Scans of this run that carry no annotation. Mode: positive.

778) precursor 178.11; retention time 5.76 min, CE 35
160.09/100% 117.08/31% 61.98/26% 161.15/17% 132.07/17% 116.11/12% 63.05/8% 133.12/7% 71.06/4% 114.09/4%
69.97/2%

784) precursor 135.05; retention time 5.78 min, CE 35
88.97/100% 116.95/9%

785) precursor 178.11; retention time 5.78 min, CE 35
160.07/100% 116.97/30% 61.97/27% 132.07/19% 161.08/17% 116.04/12% 62.90/8% 133.10/5% 70.96/4% 114.03/4%

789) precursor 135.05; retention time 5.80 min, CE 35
88.97/100% 87.99/22% 116.95/7% 90.07/3%

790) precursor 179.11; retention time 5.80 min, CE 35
161.09/100% 117.02/39% 63.06/32% 133.07/22% 70.95/6% 115.09/5% 143.07/2%

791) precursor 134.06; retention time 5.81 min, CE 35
87.93/100% 115.99/5% 117.07/3%

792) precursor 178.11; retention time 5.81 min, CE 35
160.13/100% 117.03/32% 61.93/26% 132.07/20% 161.13/18% 116.02/11% 62.97/10% 133.12/7% 71.08/5% 114.03/3%

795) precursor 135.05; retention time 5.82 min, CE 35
88.95/100% 88.02/22% 116.98/9% 90.02/3%

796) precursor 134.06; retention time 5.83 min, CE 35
87.98/100% 115.97/5% 117.02/2%

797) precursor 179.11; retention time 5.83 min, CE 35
161.03/100% 117.01/36% 62.94/30% 133.15/22% 71.01/5% 115.11/5%

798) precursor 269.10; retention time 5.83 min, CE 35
135.07/100%

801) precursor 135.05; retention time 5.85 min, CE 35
88.98/100% 88.00/22% 116.93/8% 89.95/2%

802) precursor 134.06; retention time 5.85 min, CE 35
87.98/100% 115.95/6% 117.02/3%

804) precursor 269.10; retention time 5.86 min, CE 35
135.11/100%

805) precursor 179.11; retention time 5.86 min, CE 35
161.10/100% 117.06/39% 62.96/30% 133.09/23% 70.97/5% 115.02/5%

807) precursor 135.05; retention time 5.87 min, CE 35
89.01/100% 88.06/24% 116.97/8%

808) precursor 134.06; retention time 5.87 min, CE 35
87.97/100% 115.92/6% 117.02/3%

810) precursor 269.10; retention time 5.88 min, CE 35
135.08/100%

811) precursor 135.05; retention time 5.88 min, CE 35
89.97/100% 89.00/37% 118.04/13% 87.98/3%

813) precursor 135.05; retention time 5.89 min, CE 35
88.98/100% 88.07/23% 116.94/11% 89.96/3%

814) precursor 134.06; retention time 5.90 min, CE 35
87.95/100% 115.96/5% 117.01/2%

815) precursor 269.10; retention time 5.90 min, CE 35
135.13/100%

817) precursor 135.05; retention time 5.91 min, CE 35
89.99/100% 88.95/35% 117.96/11% 87.99/3%

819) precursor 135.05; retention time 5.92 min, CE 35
88.98/100% 88.06/24% 116.97/11% 90.06/3%

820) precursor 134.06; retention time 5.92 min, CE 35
87.92/100% 115.94/7% 117.01/3%

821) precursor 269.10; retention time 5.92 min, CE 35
135.01/100%

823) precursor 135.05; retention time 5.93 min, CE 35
90.00/100% 88.98/38% 117.97/14% 88.01/3%

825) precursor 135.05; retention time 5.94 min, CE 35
88.97/100% 87.96/20% 116.98/13% 90.04/3%

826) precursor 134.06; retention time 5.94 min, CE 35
87.99/100% 115.98/7% 116.98/3%

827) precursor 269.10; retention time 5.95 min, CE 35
135.03/100%

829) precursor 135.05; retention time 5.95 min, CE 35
89.95/100% 88.97/38% 117.88/13% 88.01/2%

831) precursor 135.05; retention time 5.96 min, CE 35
88.96/100% 88.02/23% 116.95/11% 89.97/3%

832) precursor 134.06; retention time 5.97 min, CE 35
87.98/100% 115.95/7% 117.02/3%

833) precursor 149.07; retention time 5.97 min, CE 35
131.00/100%

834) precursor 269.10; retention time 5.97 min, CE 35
134.98/100% 251.09/3%

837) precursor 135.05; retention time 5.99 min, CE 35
88.97/100% 88.03/22% 116.93/10% 90.01/3% 115.99/2%

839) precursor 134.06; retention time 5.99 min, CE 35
87.94/100% 115.93/7% 117.03/3%

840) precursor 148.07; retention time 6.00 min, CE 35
130.05/100% 131.04/96% 101.97/4%

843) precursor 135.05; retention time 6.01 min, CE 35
89.09/100% 87.98/22% 116.90/13% 90.03/3% 116.01/2%

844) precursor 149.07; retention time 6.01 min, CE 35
131.07/100%

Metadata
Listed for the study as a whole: Medicago truncatula, blank sample
Acquired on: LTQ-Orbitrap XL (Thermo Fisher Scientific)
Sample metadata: tissue: shoot; cultivar: Jemalong A17; treatment: 15N-labeled; organism: Medicago truncatula
Project: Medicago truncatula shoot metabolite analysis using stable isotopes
